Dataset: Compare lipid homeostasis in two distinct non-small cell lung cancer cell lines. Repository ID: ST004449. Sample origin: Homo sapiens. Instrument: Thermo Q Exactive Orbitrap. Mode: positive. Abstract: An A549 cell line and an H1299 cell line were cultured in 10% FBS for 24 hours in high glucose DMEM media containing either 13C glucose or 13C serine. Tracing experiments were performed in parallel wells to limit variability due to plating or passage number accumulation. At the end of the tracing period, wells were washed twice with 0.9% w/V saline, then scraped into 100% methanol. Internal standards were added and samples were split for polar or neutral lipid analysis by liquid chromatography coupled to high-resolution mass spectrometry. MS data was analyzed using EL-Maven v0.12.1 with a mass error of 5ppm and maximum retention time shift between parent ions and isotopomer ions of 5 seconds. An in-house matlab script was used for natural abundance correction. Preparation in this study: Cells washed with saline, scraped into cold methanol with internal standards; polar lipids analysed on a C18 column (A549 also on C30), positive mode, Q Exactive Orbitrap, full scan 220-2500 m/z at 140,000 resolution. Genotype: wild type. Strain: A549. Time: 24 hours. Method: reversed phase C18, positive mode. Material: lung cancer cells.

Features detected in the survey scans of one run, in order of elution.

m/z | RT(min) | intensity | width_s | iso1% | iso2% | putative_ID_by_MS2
967.8796 | 14.22 | 1.1e7 | 7 | 68 | 26 |
863.6974 | 14.27 | 3.5e6 | 9 | 58 | 34 | C49H97N2O6P [M+Na]+
841.7169 | 14.28 | 9.1e6 | 8 | 56 | 28 | SM 44:2;O2, C49H97N2O6P [M+H]+
630.6186 | 14.38 | 3.5e6 | 7 | 49 | - | Cer 42:2;O2, C42H81NO3 [M+H-H2O]+
579.5345 | 14.44 | 7.4e6 | 8 | 40 | 9 | C37H71O4+
619.5271 | 14.44 | 6.1e6 | 7 | 42 | 12 |
753.4279 | 14.51 | 1.9e8 | 6 | 38 | 10 |
758.3823 | 14.51 | 6.7e7 | 6 | 37 | 9 |
774.3562 | 14.51 | 7.4e6 | 6 | 41 | 16 |
817.7153 | 14.59 | 8.7e6 | 9 | 51 | 25 | SM 42:0;O2, C47H97N2O6P [M+H]+
967.8810 | 14.72 | 1.2e7 | 7 | 68 | 25 |
843.7314 | 15.20 | 4.0e6 | 10 | 56 | 29 | SM 44:1;O2, C49H99N2O6P [M+H]+
632.6335 | 15.28 | 5.0e6 | 6 | 48 | - | Cer 42:1;O2, C42H83NO3 [M+H-H2O]+
634.6402 | 15.28 | 4.6e6 | 6 | 45 | 108 |
644.6736 | 15.28 | 4.2e6 | 6 | 55 | 97 |
672.6258 | 15.28 | 4.0e6 | 6 | 51 | 90 |
638.6534 | 15.28 | 3.9e6 | 5 | 42 | - |
676.6390 | 15.28 | 3.8e6 | 6 | 48 | 78 |
684.6658 | 15.28 | 3.6e6 | 6 | 55 | 97 |
642.6668 | 15.28 | 3.5e6 | 6 | 58 | - |
1276.3544 | 15.36 | 5.9e6 | 11 | 123 | - |
607.5658 | 15.49 | 1.5e7 | 8 | 42 | 9 | C39H75O4+
647.5583 | 15.49 | 1.2e7 | 9 | 41 | 9 |
781.4592 | 15.58 | 6.3e7 | 6 | 40 | 10 |
786.4141 | 15.58 | 2.3e7 | 6 | 38 | 10 |
989.7847 | 15.73 | 3.8e6 | 11 | 139 | - |
365.1051 | 15.77 | 1.6e7 | 258 | 13 | - |
796.7390 | 15.78 | 3.7e6 | 15 | 52 | 20 | TG 46:0, C49H94O6 [M+NH4]+
822.7546 | 16.61 | 5.7e6 | 27 | 57 | 23 | TG 48:1, C51H96O6 [M+NH4]+
809.4907 | 16.88 | 1.7e7 | 8 | 43 | 11 |
814.4458 | 16.88 | 6.9e6 | 7 | 40 | 10 |
281.0504 | 19.08 | 1.2e7 | 87 | - | - |
298.0827 | 19.10 | 4.7e6 | 89 | - | - |
299.0616 | 19.13 | 2.8e7 | 90 | - | - |
300.0609 | 19.14 | 7.5e6 | 90 | - | - |
223.0634 | 19.16 | 2.2e7 | 90 | - | - |
297.0823 | 19.16 | 1.7e7 | 90 | - | - |
225.0424 | 19.20 | 9.2e6 | 90 | - | - |
301.0572 | 19.22 | 3.9e6 | 90 | - | - |
365.1061 | 20.05 | 9.1e6 | 1 | 14 | - |
